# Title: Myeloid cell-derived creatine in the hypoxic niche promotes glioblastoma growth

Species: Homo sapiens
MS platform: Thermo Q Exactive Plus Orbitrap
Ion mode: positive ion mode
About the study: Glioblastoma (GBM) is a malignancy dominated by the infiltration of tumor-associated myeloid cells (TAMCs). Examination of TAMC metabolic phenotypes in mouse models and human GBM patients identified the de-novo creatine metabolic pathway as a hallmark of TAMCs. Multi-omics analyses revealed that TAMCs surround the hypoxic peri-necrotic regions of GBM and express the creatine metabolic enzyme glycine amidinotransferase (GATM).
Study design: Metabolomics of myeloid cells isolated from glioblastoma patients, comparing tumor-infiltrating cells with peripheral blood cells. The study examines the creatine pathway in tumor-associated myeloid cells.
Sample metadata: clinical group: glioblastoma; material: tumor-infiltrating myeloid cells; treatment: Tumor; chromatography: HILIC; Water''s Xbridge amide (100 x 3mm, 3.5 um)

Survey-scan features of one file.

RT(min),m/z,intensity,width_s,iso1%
7.08,79.8943,5.7e4,20,-
7.08,189.0870,5.6e4,16,-
7.08,873.5724,5.5e4,14,67
7.08,365.5500,5.2e4,12,-
7.08,553.5582,5.0e4,10,47
7.08,124.0393,4.7e4,20,-
7.08,289.0410,4.4e4,8,-
7.08,470.5580,4.2e4,12,-
7.08,525.5588,4.0e4,14,-
7.08,108.0807,3.6e4,6,-
7.08,725.0473,3.6e4,16,-
7.08,187.1077,3.6e4,28,-
7.08,713.5653,3.6e4,22,-
7.08,79.8930,3.5e4,16,-
7.08,505.0476,3.5e4,20,-
7.08,73.0760,3.4e4,16,-
7.08,156.1019,3.0e4,60,-
7.08,739.5661,2.9e4,18,-
7.08,394.0483,2.8e4,12,-
7.08,179.0637,2.4e4,101,-
7.12,173.0920,4.1e5,16,12
7.12,171.0763,2.8e5,20,-
7.12,129.0658,2.7e5,111,-
7.12,148.0603,2.5e5,14,-
7.12,302.1961,2.4e5,8,-
7.12,733.9951,2.2e5,40,-
7.12,158.0811,2.0e5,18,-
7.12,132.0655,1.8e5,62,-
7.12,146.0270,1.4e5,14,-
7.12,137.0458,9.2e4,14,-
7.12,153.0658,8.6e4,16,-
7.12,183.0764,5.7e4,10,-
7.12,174.1125,5.6e4,14,-
7.12,159.0764,5.5e4,14,-
7.12,160.0967,5.3e4,54,-
7.12,167.0815,5.1e4,30,-
7.12,185.0921,4.9e4,24,-
7.12,152.0705,4.8e4,30,-
7.12,161.0920,4.3e4,20,-
7.12,157.0607,3.9e4,12,-
7.12,174.0761,3.8e4,20,-
7.12,137.0588,3.5e4,50,-
7.12,160.0426,3.5e4,30,-
7.12,118.1226,3.4e4,8,-
7.12,154.0498,3.4e4,10,-
7.12,172.1331,3.3e4,74,-
7.12,214.0173,3.0e4,44,-
7.12,215.1390,2.8e4,32,-
7.12,169.0608,2.5e4,18,-
7.12,140.0705,2.4e4,30,-
7.12,209.9816,1.6e4,16,-
7.15,128.0705,2.6e5,224,-
7.15,220.1179,2.1e5,20,16
7.15,211.9841,1.4e5,20,-
7.15,152.9830,1.1e5,42,-
7.15,198.0040,9.1e4,26,-
7.15,106.0498,7.5e4,40,-
7.15,154.9801,6.9e4,30,-
7.15,114.0549,6.3e4,24,-
7.15,100.0869,4.8e4,20,-
7.15,269.0881,4.6e4,10,-
7.15,190.1073,4.4e4,52,-
7.15,195.1128,3.7e4,36,-
7.15,138.0549,3.6e4,56,-
7.15,158.9809,3.2e4,20,-
7.15,127.0501,2.9e4,16,-
7.15,162.0760,2.9e4,30,-
7.15,213.9811,2.7e4,40,-
7.15,133.0607,2.5e4,28,-
7.15,152.0557,2.2e4,12,-
7.15,118.0747,1.6e4,10,-
7.18,194.0096,4.6e5,46,-
7.18,196.0067,4.0e5,46,-
7.18,104.0705,3.6e5,66,-
7.18,76.0393,3.6e5,78,-
7.18,131.0815,3.5e5,277,-
7.18,209.9871,1.8e5,46,-
7.18,140.0014,1.1e5,8,-
7.18,200.0434,5.4e4,24,-
7.18,156.9839,5.2e4,20,-
7.18,126.0662,1.9e4,12,-
7.22,156.9774,2.8e4,44,-
7.22,93.0447,2.0e4,42,-
7.25,108.0681,1.8e5,139,-
7.25,184.0302,5.8e4,20,-
7.25,308.0635,5.4e4,14,-
7.25,152.0567,5.2e4,8,-
7.25,738.9498,4.0e4,14,-
7.25,740.9465,4.0e4,12,-
7.25,754.9226,3.8e4,12,-
7.25,159.0916,3.7e4,44,-
7.25,218.9335,3.6e4,14,-
7.25,736.9514,3.5e4,10,-
7.25,173.9123,3.4e4,14,-
7.25,752.9248,3.4e4,12,-
7.25,202.9592,3.2e4,14,-
7.25,156.0767,3.0e4,16,-
7.25,217.0050,2.6e4,18,-
7.25,81.0472,2.5e4,10,-
7.25,758.9167,1.8e4,14,-
